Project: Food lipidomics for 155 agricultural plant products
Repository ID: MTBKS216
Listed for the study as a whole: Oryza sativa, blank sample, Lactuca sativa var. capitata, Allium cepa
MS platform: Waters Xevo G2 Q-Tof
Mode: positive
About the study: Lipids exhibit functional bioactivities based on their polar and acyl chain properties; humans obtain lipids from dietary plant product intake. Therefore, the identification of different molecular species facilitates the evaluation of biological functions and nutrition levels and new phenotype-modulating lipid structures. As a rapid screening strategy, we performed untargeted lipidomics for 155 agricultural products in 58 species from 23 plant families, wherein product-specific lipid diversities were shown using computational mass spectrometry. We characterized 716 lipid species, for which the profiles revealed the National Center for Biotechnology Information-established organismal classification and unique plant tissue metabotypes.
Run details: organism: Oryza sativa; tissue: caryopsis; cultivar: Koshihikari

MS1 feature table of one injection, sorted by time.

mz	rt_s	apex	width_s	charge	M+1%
171.154	813	1.1e3	3	-	-
197.119	813	8.6e2	10	-	-
269.173	813	8.3e2	2	-	-
193.122	813	8.3e2	3	-	-
262.163	813	6.8e2	2	-	-
228.197	813	1.1e3	5	-	-
276.148	813	9.7e2	2	-	-
274.165	813	7.5e2	3	-	-
260.149	813	1.7e3	11	-	-
119.091	813	8.4e2	8	-	-
195.106	814	9.5e2	4	-	-
139.075	814	9.1e2	2	-	-
211.096	814	8.5e2	3	-	-
179.109	814	6.9e2	3	-	-
277.176	814	6.5e2	2	-	-
213.113	814	1.1e3	6	-	-
274.171	814	7.4e2	4	-	-
256.160	814	6.0e2	2	-	-
255.156	814	1.2e3	4	-	-
239.128	814	1.1e3	4	-	-
215.130	814	7.8e2	3	-	-
195.119	815	1.2e3	2	-	-
225.148	815	8.8e2	4	-	-
181.124	815	7.1e2	3	-	-
271.192	815	7.1e2	6	-	-
245.140	815	6.7e2	3	-	-
299.186	815	6.6e2	3	-	-
234.131	815	6.6e2	3	-	-
109.067	815	6.1e2	2	-	-
244.154	815	1.0e3	2	-	-
267.161	815	6.3e2	3	-	-
139.078	815	6.2e2	2	-	-
195.136	815	1.4e3	1	-	-
304.178	815	7.1e2	5	-	-
223.133	815	6.6e2	4	-	-
225.112	815	9.4e2	6	-	-
165.091	815	6.3e2	5	-	-
167.108	816	1.6e3	6	1	9
262.163	816	8.8e2	1	-	-
271.155	816	7.4e2	5	-	-
285.172	816	6.7e2	4	-	-
170.129	816	1.3e3	8	-	-
157.082	816	7.5e2	3	-	-
253.146	816	9.5e2	3	-	-
139.047	816	6.5e2	4	-	-
195.144	816	6.0e2	3	-	-
211.101	817	1.3e3	2	-	-
139.075	817	9.6e2	2	-	-
187.096	817	6.7e2	6	-	-
155.107	817	1.2e3	21	-	-
171.152	817	8.6e2	3	-	-
197.114	817	7.2e2	2	-	-
243.112	817	6.2e2	3	-	-
171.102	817	1.2e3	12	-	-
209.119	817	1.1e3	6	-	-
288.180	817	1.1e3	11	-	-
229.135	817	8.5e2	2	-	-
237.149	817	8.2e2	4	-	-
151.099	817	6.6e2	1	-	-
153.089	817	6.5e2	3	-	-
213.152	817	6.2e2	4	-	-
139.039	818	7.2e2	2	-	-
274.163	818	7.1e2	3	-	-
269.143	818	6.7e2	5	-	-
213.116	818	1.1e3	5	-	-
213.148	818	9.1e2	7	-	-
197.119	818	8.1e2	3	-	-
129.104	818	7.8e2	9	-	-
195.102	818	6.5e2	5	-	-
269.171	819	6.7e2	2	-	-
199.098	819	8.3e2	4	-	-
225.115	819	7.8e2	2	-	-
246.168	819	7.5e2	2	-	-
245.139	819	9.3e2	5	-	-
255.157	819	7.8e2	2	-	-
273.171	819	7.1e2	2	-	-
171.149	819	1.1e3	2	-	-
246.172	819	9.0e2	2	-	-
271.189	819	6.3e2	2	-	-
260.153	820	1.1e3	2	-	-
209.116	820	1.0e3	3	-	-
182.191	820	6.9e2	2	-	-
255.162	821	1.1e3	1	-	-
237.152	821	6.2e2	3	-	-
253.148	821	8.4e2	2	-	-
197.115	821	7.5e2	2	-	-
283.158	821	7.2e2	1	-	-
137.096	821	7.1e2	2	-	-
115.075	821	6.9e2	6	-	-
270.172	821	6.3e2	1	-	-
239.163	821	6.1e2	4	-	-
228.197	821	1.1e3	4	-	-
256.162	821	1.0e3	2	-	-
255.124	821	7.9e2	4	-	-
237.156	821	6.3e2	2	-	-
241.144	821	1.1e3	10	-	-
188.961	821	9.2e2	2	-	-
262.166	821	7.5e2	2	-	-
229.109	821	6.1e2	3	-	-
229.143	822	1.7e3	7	-	-
185.119	822	1.1e3	14	-	-
193.119	822	8.6e2	2	-	-
223.133	822	6.8e2	3	-	-
134.113	822	6.5e2	2	-	-
153.095	822	1.4e3	1	-	-
127.077	822	8.2e2	2	-	-
185.082	822	7.4e2	1	-	-
211.099	822	7.1e2	2	-	-
279.165	822	6.9e2	2	-	-
228.196	822	1.4e3	6	-	-
170.127	822	1.1e3	1	-	-
195.135	822	6.1e2	4	-	-
141.094	822	6.0e2	2	-	-
244.155	823	1.0e3	6	-	-
251.127	823	8.1e2	3	-	-
155.072	823	9.5e2	2	-	-
248.154	823	9.4e2	2	-	-
225.111	823	1.0e3	5	-	-
171.149	824	1.1e3	9	-	-
153.091	824	9.8e2	4	-	-
239.127	824	9.4e2	20	-	-
230.142	824	7.7e2	3	-	-
253.183	824	6.4e2	6	-	-
269.178	824	6.0e2	2	-	-
269.136	824	1.2e3	7	-	-
271.192	824	8.2e2	7	-	-
129.101	824	7.5e2	3	-	-
241.138	824	6.7e2	3	-	-
285.171	824	6.1e2	8	-	-
255.159	824	1.3e3	4	-	-
193.123	824	7.0e2	5	-	-
243.122	824	7.0e2	3	-	-
197.000	824	6.1e2	2	-	-
253.143	825	1.3e3	4	-	-
103.960	825	9.0e2	2	-	-
304.173	825	7.6e2	2	-	-
195.100	825	6.4e2	5	-	-
197.121	825	1.1e3	4	-	-
130.159	825	1.1e3	1	-	-
101.060	825	6.6e2	3	-	-
318.193	825	6.5e2	6	-	-
149.025	825	6.1e2	2	-	-
213.151	825	8.9e2	2	-	-
215.129	825	6.2e2	13	-	-
119.088	825	9.7e2	2	-	-
283.159	825	7.2e2	3	-	-
269.142	826	1.3e3	3	-	-
272.152	826	7.0e2	4	-	-
267.123	827	1.3e3	2	-	-
195.142	827	1.2e3	2	-	-
141.092	827	1.1e3	4	-	-
201.110	827	7.3e2	3	-	-
244.156	827	1.2e3	5	-	-
267.161	827	9.3e2	3	-	-
316.175	827	6.2e2	4	-	-
274.166	827	9.8e2	4	-	-
253.148	827	7.6e2	2	-	-
279.159	827	7.3e2	3	-	-
283.155	827	6.6e2	6	-	-
228.194	827	1.4e3	2	-	-
171.105	827	6.9e2	3	-	-
197.111	828	6.5e2	2	-	-
260.149	828	1.0e3	3	-	-
194.122	828	6.9e2	2	-	-
251.124	828	6.2e2	3	-	-
262.156	828	9.5e2	2	-	-
255.164	829	1.1e3	2	-	-
271.151	829	9.6e2	2	-	-
187.097	829	6.0e2	10	-	-
246.170	829	1.3e3	7	-	-
119.094	829	8.1e2	2	-	-
269.176	829	7.8e2	5	-	-
255.122	829	8.4e2	2	-	-
157.087	829	1.2e3	19	-	-
195.140	829	8.9e2	5	-	-
105.951	830	9.0e2	3	-	-
197.117	830	8.3e2	2	-	-
288.181	830	7.5e2	4	-	-
181.087	830	6.5e2	4	-	-
137.098	830	7.1e2	4	-	-
251.186	830	9.9e2	3	-	-
290.153	830	6.8e2	2	-	-
229.143	830	1.4e3	7	-	-
103.960	830	8.7e2	2	-	-
271.156	830	6.8e2	4	-	-
183.099	831	1.4e3	4	-	-
260.151	831	1.1e3	2	-	-
262.162	831	9.7e2	2	-	-
302.191	831	9.5e2	2	-	-
255.159	831	9.5e2	2	-	-
213.115	831	1.6e3	5	-	-
188.959	831	1.4e3	25	-	-
201.114	831	9.7e2	13	-	-
127.074	831	1.0e3	2	-	-
179.106	831	8.4e2	9	-	-
251.190	831	7.1e2	1	-	-
141.086	831	6.4e2	2	-	-
243.122	831	6.2e2	2	-	-
167.105	832	1.0e3	3	-	-
316.212	832	7.1e2	1	-	-
260.145	832	9.5e2	2	1	27
269.176	832	8.7e2	1	-	-
199.136	832	7.4e2	3	-	-
226.180	832	5.9e2	2	-	-
213.149	832	1.5e3	2	-	-
237.148	832	8.3e2	3	-	-
185.079	832	7.4e2	3	-	-
253.139	833	7.5e2	1	-	-
127.076	833	6.6e2	9	-	-
125.097	833	6.4e2	3	-	-
190.955	833	1.1e3	2	-	-
185.084	833	9.0e2	3	-	-
251.186	833	6.3e2	2	-	-
119.090	833	1.0e3	9	-	-
139.080	833	7.0e2	2	-	-
195.120	833	6.5e2	2	-	-
267.117	833	6.0e2	2	-	-
215.128	834	9.7e2	3	-	-
170.129	834	1.4e3	16	-	-
228.198	834	1.4e3	6	1	16
103.954	834	1.2e3	2	-	-
171.150	834	1.1e3	7	-	-
288.177	834	1.0e3	4	-	-
209.118	834	9.5e2	16	-	-
253.148	834	8.0e2	2	-	-
241.143	834	9.1e2	5	-	-
257.140	834	6.6e2	3	-	-
271.191	834	6.2e2	3	-	-
139.051	834	1.5e3	3	-	-
115.077	834	7.7e2	6	-	-
153.093	835	7.4e2	3	-	-
262.174	835	6.6e2	1	-	-
137.098	835	6.6e2	4	-	-
237.181	835	8.4e2	2	-	-
267.160	835	7.7e2	6	-	-
199.100	835	6.4e2	3	-	-
260.150	835	1.2e3	3	-	-
229.146	835	1.1e3	3	-	-
223.136	835	7.5e2	4	-	-
243.120	836	8.8e2	2	-	-
269.177	836	6.1e2	3	-	-
225.148	836	8.0e2	10	-	-
187.100	836	7.2e2	2	-	-
211.094	836	6.7e2	2	-	-
190.959	836	1.5e3	39	-	-
170.121	836	9.8e2	2	-	-
304.171	836	6.7e2	5	-	-
302.202	836	6.1e2	2	-	-
285.165	836	7.6e2	3	-	-
185.118	837	1.1e3	10	-	-
197.119	837	1.0e3	3	-	-
227.203	837	6.1e2	5	-	-
165.093	837	6.0e2	1	-	-
244.155	837	8.9e2	10	-	-
251.132	837	6.9e2	2	-	-
139.046	837	1.3e3	1	-	-
255.169	837	1.0e3	2	-	-
185.116	837	1.0e3	2	-	-
269.138	837	9.1e2	5	-	-
245.139	837	8.3e2	5	-	-
283.152	837	8.3e2	3	-	-
225.151	838	7.2e2	2	-	-
225.113	838	1.1e3	6	-	-
135.105	838	6.4e2	2	-	-
193.123	838	1.1e3	3	-	-
267.147	838	1.1e3	3	-	-
279.159	838	1.0e3	4	-	-
253.141	838	9.9e2	1	-	-
288.180	838	9.9e2	5	-	-
145.989	838	9.7e2	2	-	-
271.152	838	6.7e2	3	-	-
151.094	838	6.7e2	2	-	-
253.175	839	7.5e2	6	-	-
119.092	839	7.1e2	4	-	-
229.143	839	1.3e3	4	-	-
228.194	839	1.1e3	5	-	-
302.194	839	1.1e3	1	-	-
195.130	839	1.0e3	3	-	-
267.121	839	7.9e2	11	-	-
235.127	839	6.0e2	2	-	-
199.095	839	6.5e2	6	-	-
171.103	839	1.2e3	6	-	-
237.149	839	7.9e2	3	-	-
262.165	839	7.4e2	3	-	-
201.112	840	1.1e3	6	-	-
246.170	840	1.0e3	6	-	-
228.127	840	9.8e2	2	-	-
139.080	840	8.5e2	2	-	-
241.144	840	7.9e2	4	-	-
251.130	840	7.4e2	2	-	-
141.091	840	1.5e3	1	-	-
139.048	840	1.3e3	2	-	-
265.142	840	1.0e3	2	-	-
255.159	840	1.0e3	7	-	-
239.128	840	7.3e2	3	-	-
271.192	840	6.7e2	7	-	-
223.135	841	7.7e2	5	-	-
195.106	841	6.5e2	3	-	-
280.154	841	7.5e2	3	-	-
169.122	841	6.8e2	11	-	-
170.126	841	1.5e3	4	-	-
215.130	841	8.3e2	3	-	-
221.116	841	6.0e2	3	-	-
137.096	842	1.2e3	1	-	-
229.147	842	9.5e2	2	-	-
209.114	842	8.4e2	3	-	-
269.173	842	7.5e2	5	-	-
227.199	842	6.9e2	4	-	-
211.101	842	7.2e2	2	-	-
211.092	842	9.7e2	3	-	-
119.092	842	7.5e2	4	-	-
170.130	842	1.5e3	9	-	-
251.174	842	7.8e2	3	-	-
181.085	842	7.1e2	2	-	-
311.215	842	6.5e2	1	-	-
225.112	843	1.3e3	10	-	-
274.168	843	8.2e2	3	-	-
195.121	843	7.9e2	4	-	-
243.127	843	6.4e2	2	-	-
257.136	843	7.5e2	3	-	-
151.095	843	9.6e2	2	-	-
267.153	843	9.4e2	3	-	-
239.126	843	9.2e2	4	-	-
139.075	843	7.3e2	6	-	-
182.191	843	6.9e2	4	-	-
207.173	843	6.1e2	1	-	-
297.200	843	6.1e2	2	-	-
229.145	844	1.4e3	10	-	-
139.050	844	1.1e3	3	-	-
185.080	844	7.8e2	6	-	-
251.126	844	7.5e2	2	-	-
229.108	844	6.8e2	8	-	-
283.153	844	6.0e2	2	-	-
304.176	844	9.0e2	3	-	-
279.161	844	8.6e2	4	-	-
167.069	844	7.0e2	3	-	-
391.285	844	6.5e2	4	-	-
271.153	844	6.1e2	4	-	-
171.152	845	9.7e2	2	-	-
251.190	845	9.2e2	3	-	-
197.152	845	8.9e2	3	-	-
211.097	845	9.5e2	3	-	-
253.144	845	9.5e2	10	-	-
244.158	845	9.4e2	5	-	-
123.088	845	8.2e2	2	-	-
215.127	845	7.0e2	3	-	-
272.155	845	6.9e2	4	-	-
171.101	845	1.0e3	6	-	-
183.139	845	6.5e2	2	-	-
155.072	846	7.4e2	3	-	-
165.089	846	7.6e2	2	-	-
195.107	846	7.3e2	1	-	-
260.146	846	9.2e2	3	-	-
195.138	846	1.1e3	8	-	-
209.114	846	9.1e2	2	-	-
227.200	846	7.9e2	6	-	-
139.044	846	7.1e2	2	-	-
295.189	846	6.2e2	4	-	-
286.166	847	6.3e2	2	-	-
188.964	847	6.6e2	2	-	-
195.101	847	6.9e2	7	-	-
127.077	847	6.4e2	3	-	-
260.151	848	1.2e3	10	-	-
185.119	848	1.0e3	11	-	-
153.092	848	8.7e2	8	-	-
188.954	848	7.0e2	3	-	-
255.159	848	1.1e3	10	-	-
239.127	848	1.0e3	3	-	-
246.168	848	1.0e3	3	-	-
119.090	848	1.0e3	4	-	-
272.149	848	6.5e2	2	-	-
171.151	848	9.0e2	2	-	-
243.121	848	8.0e2	4	-	-
147.921	848	7.0e2	3	-	-
269.136	848	6.1e2	7	-	-
255.122	849	7.8e2	6	-	-
251.168	849	7.8e2	2	-	-
199.134	849	6.5e2	2	-	-
251.185	849	8.3e2	6	-	-
279.159	849	6.5e2	2	-	-
129.096	849	8.2e2	1	-	-
253.178	849	6.2e2	3	-	-
139.079	849	7.9e2	2	-	-
318.190	849	7.1e2	5	-	-
209.116	850	1.1e3	5	-	-
246.171	850	9.7e2	5	1	16
267.154	850	7.5e2	5	-	-
271.156	850	7.0e2	3	-	-
187.103	850	6.1e2	2	-	-
167.106	850	1.7e3	2	-	-
274.165	850	8.5e2	4	-	-
181.123	850	7.8e2	2	-	-
179.106	850	7.3e2	8	-	-
269.171	850	6.5e2	3	-	-
181.087	850	9.0e2	1	-	-
211.101	850	6.2e2	2	-	-
269.142	851	6.7e2	4	-	-
188.958	851	1.2e3	6	-	-
101.059	851	6.1e2	3	-	-
213.147	851	7.4e2	2	-	-
